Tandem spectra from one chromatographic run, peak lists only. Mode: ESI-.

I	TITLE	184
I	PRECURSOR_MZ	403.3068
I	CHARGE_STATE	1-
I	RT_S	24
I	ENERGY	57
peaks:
(52.6777 80)
(59.9433 83)
(133.3176 99)
(208.1397 100)

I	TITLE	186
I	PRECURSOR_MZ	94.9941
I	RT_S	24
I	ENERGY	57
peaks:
(52.0930 16)
(62.4193 18)
(65.1875 16)
(88.2216 19)
(94.9941 100)

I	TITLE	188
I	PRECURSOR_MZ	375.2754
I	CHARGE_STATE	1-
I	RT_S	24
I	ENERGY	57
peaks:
(56.1281 87)
(93.9718 85)
(149.7205 85)
(182.5294 97)
(198.7010 100)

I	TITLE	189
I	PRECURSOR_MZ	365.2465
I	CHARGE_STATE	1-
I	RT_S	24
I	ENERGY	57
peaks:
(51.6932 100)
(112.9330 96)
(115.2613 97)
(328.1467 92)
(335.5198 99)
(363.4473 100)

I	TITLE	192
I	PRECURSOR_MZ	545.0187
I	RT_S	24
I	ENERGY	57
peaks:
(51.4277 78)
(74.3364 68)
(103.3137 77)
(106.8121 72)
(132.7901 78)
(137.1935 79)
(140.7410 77)
(156.1167 82)
(397.2311 85)
(485.6419 100)

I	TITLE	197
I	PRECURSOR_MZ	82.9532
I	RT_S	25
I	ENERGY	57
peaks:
(66.9583 13)
(82.9532 100)

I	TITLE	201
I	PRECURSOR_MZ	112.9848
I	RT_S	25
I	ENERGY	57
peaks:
(68.9948 100)
(112.9846 4)

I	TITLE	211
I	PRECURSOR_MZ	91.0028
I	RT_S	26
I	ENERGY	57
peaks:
(53.5716 100)
(72.8251 97)

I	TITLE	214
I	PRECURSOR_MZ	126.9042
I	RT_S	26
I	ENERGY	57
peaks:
(63.9615 5)
(79.9565 91)
(80.9643 46)
(126.9042 100)

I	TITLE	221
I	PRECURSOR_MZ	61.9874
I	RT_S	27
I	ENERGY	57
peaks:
(61.9874 100)

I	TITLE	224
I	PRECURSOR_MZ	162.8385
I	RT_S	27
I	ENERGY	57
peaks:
(61.0006 1)
(118.9916 4)
(162.8385 100)

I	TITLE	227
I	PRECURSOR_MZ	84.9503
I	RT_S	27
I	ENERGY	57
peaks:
(68.9553 12)
(80.0666 1)
(84.9503 100)

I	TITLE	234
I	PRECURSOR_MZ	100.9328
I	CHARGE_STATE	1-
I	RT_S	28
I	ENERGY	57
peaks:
(62.0450 46)
(91.0553 43)
(96.9205 47)
(100.9329 100)

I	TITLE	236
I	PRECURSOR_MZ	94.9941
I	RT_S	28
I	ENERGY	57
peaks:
(58.0024 8)
(76.9690 10)
(78.1137 8)
(94.9941 100)

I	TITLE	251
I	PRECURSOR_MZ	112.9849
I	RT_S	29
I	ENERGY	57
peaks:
(68.9948 100)
(112.9848 3)

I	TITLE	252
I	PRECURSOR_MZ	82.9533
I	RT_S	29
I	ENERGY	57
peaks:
(66.9583 11)
(82.9532 100)

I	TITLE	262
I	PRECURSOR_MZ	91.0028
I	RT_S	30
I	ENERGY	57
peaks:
(61.7589 97)
(68.7649 100)

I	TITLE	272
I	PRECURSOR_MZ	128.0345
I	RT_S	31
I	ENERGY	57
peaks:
(72.9918 7)
(79.9564 32)
(80.9641 17)
(128.0345 100)

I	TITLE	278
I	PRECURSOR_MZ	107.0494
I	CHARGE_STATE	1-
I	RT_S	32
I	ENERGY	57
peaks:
(106.0415 4)
(107.0245 2)
(107.0493 100)
(107.0707 2)

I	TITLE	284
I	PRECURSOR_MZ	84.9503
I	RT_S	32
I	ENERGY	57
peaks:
(52.9604 1)
(68.9553 13)
(80.0281 1)
(84.9503 100)

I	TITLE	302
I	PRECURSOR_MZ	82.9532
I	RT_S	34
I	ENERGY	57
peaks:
(66.9583 13)
(82.9532 100)

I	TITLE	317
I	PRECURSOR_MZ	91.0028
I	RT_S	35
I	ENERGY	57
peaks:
(52.9395 97)
(57.9904 90)
(58.9287 100)
(63.9524 88)
(64.9387 77)
(70.0464 79)
(72.0383 80)
(78.0118 81)
(80.9873 74)
(81.1138 69)
(87.9471 86)

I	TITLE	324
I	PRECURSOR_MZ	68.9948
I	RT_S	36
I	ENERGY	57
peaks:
(68.9948 100)

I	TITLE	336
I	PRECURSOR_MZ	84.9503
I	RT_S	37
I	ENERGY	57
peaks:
(54.6377 1)
(56.1276 1)
(57.9475 1)
(63.4493 1)
(66.4266 1)
(68.9554 11)
(84.9503 100)

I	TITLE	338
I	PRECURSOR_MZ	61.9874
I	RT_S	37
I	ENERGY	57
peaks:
(61.9874 100)

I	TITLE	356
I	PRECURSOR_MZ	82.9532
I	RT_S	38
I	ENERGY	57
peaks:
(66.9583 12)
(82.9532 100)

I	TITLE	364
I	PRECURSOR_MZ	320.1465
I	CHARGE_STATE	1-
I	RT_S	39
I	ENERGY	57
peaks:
(61.9874 100)
(85.2071 6)
(85.9022 5)
(104.2832 6)
(112.4802 5)
(166.7464 6)
(188.4307 6)
(257.1508 5)

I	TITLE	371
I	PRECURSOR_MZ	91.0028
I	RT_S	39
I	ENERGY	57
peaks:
(68.8600 100)
(85.4062 95)

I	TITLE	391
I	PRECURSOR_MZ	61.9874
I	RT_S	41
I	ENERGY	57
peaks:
(61.9874 100)

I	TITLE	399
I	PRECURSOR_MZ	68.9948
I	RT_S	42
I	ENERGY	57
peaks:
(61.5742 4)
(62.5064 4)
(63.1243 4)
(68.9949 100)

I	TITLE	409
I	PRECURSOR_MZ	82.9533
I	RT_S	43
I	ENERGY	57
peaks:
(54.0284 1)
(66.9582 12)
(82.9532 100)

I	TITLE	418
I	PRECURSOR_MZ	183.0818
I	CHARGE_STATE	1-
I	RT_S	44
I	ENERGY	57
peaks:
(53.0142 3)
(68.8844 3)
(68.9948 5)
(104.9387 4)
(112.9845 5)
(126.0018 4)
(139.0507 7)
(139.0918 82)
(150.9566 3)
(183.0816 100)

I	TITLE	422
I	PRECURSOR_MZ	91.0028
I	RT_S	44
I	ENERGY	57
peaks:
(54.1958 100)
(56.8589 88)
(60.4725 83)
(87.6162 98)

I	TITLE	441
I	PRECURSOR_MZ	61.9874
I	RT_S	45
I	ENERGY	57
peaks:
(61.9874 100)

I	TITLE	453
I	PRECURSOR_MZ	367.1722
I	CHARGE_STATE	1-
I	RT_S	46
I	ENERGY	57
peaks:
(88.0348 29)
(183.0820 100)
(194.0305 28)
(254.2842 36)

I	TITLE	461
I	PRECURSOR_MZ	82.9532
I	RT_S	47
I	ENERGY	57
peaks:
(66.9583 12)
(82.9532 100)

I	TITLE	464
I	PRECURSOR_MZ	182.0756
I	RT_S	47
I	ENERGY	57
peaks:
(84.0068 7)
(108.0445 23)
(120.0445 8)
(138.0171 8)
(138.0551 38)
(138.0854 88)
(173.0832 6)
(182.0757 100)

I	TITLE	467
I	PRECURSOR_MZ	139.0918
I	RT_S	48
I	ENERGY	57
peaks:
(76.7855 14)
(78.4856 14)
(84.3174 15)
(103.5125 15)
(111.0075 28)
(139.0919 100)

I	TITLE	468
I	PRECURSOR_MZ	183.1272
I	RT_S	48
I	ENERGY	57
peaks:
(139.0918 100)

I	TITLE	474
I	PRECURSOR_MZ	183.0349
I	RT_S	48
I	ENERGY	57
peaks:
(139.0918 100)

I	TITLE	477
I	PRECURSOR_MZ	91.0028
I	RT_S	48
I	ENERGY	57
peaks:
(50.6539 100)
(58.5474 83)

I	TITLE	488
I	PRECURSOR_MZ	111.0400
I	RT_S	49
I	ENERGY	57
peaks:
(57.6191 74)
(57.6440 79)
(62.1550 75)
(62.5342 80)
(63.4812 82)
(103.4155 100)
(105.1916 86)

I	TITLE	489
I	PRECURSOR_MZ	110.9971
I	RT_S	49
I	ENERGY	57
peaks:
(54.2282 94)
(70.7558 100)
(70.8048 89)
(92.3868 94)

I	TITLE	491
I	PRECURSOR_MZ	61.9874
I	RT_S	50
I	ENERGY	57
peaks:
(61.9874 100)

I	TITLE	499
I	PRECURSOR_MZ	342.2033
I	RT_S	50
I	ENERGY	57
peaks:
(92.0248 4)
(107.0356 10)
(116.0710 11)
(129.1025 18)
(134.0465 100)
(296.0822 6)
(342.2035 43)

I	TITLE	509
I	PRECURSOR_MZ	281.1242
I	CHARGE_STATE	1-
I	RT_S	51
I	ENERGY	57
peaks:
(52.8640 100)
(93.8799 78)
(102.0236 83)
(191.9886 81)

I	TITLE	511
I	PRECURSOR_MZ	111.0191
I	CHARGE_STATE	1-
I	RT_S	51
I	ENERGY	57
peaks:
(66.3147 5)
(111.0192 100)

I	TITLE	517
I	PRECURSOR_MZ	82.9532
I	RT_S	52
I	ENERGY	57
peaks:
(66.9583 11)
(82.9532 100)

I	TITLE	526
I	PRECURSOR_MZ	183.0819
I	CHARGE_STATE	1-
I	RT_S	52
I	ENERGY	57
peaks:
(111.0695 3)
(112.9845 3)
(139.0596 6)
(139.0918 89)
(150.0501 3)
(183.0818 100)

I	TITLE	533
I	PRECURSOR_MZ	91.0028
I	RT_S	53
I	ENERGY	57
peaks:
(54.4500 86)
(56.3169 97)
(59.7048 89)
(68.0048 100)

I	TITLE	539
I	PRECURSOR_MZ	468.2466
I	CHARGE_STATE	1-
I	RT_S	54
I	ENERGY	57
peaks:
(58.3911 100)
(105.5480 97)
(124.7354 98)
(279.2422 97)
(336.9157 93)

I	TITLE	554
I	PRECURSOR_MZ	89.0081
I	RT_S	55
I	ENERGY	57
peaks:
(50.7762 44)
(63.3170 39)
(63.6043 44)
(71.0129 93)
(73.1343 45)
(87.0078 100)

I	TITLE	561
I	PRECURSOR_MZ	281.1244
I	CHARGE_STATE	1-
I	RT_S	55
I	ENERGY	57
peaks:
(61.9874 100)
(103.0663 18)
(105.0692 22)
(222.9518 22)

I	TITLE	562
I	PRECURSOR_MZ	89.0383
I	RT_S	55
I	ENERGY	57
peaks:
(57.9973 32)
(71.0126 100)
(82.9862 38)
(87.0076 81)

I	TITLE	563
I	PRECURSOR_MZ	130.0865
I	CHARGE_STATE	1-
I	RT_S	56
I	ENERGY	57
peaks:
(88.8038 4)
(99.3222 3)
(130.0866 100)

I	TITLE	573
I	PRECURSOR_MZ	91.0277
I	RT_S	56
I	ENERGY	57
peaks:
(77.5510 6)
(91.0277 100)

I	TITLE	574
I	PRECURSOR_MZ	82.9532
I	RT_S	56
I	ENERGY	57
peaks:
(66.9584 11)
(82.9532 100)

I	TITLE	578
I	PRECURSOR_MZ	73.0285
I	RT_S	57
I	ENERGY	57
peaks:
(57.1650 2)
(63.6303 1)
(67.8486 1)
(71.0709 2)
(73.0285 100)

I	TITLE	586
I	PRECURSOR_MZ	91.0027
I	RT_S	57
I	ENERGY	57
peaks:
(63.1195 100)
(63.5226 89)
(81.3243 92)

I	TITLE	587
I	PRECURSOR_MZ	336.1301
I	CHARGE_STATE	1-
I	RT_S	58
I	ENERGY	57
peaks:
(73.0285 30)
(117.0185 100)
(175.1885 14)
(242.8837 14)

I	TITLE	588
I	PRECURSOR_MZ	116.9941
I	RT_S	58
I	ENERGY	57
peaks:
(73.0286 100)
(99.0079 9)

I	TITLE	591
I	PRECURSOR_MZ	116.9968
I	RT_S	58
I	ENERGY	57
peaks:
(73.0285 100)
(99.0079 11)

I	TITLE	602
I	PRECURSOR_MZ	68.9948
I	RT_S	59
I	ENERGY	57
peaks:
(50.7584 4)
(52.9786 4)
(68.9948 100)

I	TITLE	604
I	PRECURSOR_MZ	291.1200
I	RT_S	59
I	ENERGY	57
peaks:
(73.0281 28)
(79.9564 45)
(104.0201 29)
(117.0184 100)

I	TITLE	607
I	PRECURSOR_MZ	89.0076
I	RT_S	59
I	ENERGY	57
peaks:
(50.1734 70)
(50.3880 68)
(51.3222 63)
(64.8561 72)
(71.0125 83)
(87.0082 100)

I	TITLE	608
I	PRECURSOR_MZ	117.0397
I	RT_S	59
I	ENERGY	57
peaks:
(73.0286 100)
(99.0079 10)

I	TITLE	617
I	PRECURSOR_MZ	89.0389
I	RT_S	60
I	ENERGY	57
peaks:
(51.8466 88)
(53.9418 74)
(71.0128 100)
(85.3400 79)
(87.4647 89)

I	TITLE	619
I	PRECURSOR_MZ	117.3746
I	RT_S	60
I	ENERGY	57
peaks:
(73.0286 100)
(99.0079 9)

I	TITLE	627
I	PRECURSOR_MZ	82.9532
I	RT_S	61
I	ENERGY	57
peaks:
(57.8952 1)
(60.9626 1)
(66.9583 11)
(82.9533 100)

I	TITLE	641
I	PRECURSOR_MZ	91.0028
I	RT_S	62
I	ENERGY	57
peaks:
(59.4633 89)
(66.3316 85)
(72.7505 82)
(83.4898 100)

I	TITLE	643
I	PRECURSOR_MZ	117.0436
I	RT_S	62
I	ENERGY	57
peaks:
(73.0286 100)
(99.0079 11)

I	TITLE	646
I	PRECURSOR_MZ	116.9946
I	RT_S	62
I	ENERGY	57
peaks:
(73.0286 100)
(99.0079 10)

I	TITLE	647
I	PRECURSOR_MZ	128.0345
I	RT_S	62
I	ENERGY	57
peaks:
(59.4007 11)
(128.0346 100)

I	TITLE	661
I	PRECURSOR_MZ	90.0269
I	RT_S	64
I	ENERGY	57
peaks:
(51.4246 7)
(52.7678 8)
(62.8586 9)
(63.9840 9)
(86.5905 9)
(90.0269 100)

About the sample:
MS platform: Thermo Q Exactive HF hybrid Orbitrap
Preparation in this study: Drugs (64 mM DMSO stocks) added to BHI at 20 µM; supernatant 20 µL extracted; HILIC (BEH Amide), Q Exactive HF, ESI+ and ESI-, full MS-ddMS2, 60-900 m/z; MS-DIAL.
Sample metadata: medium: Brain Heart Infusion; run type: medium control; treatment: Mosapridecitrate; material: bacterial growth medium; dose: 20 µM
Title: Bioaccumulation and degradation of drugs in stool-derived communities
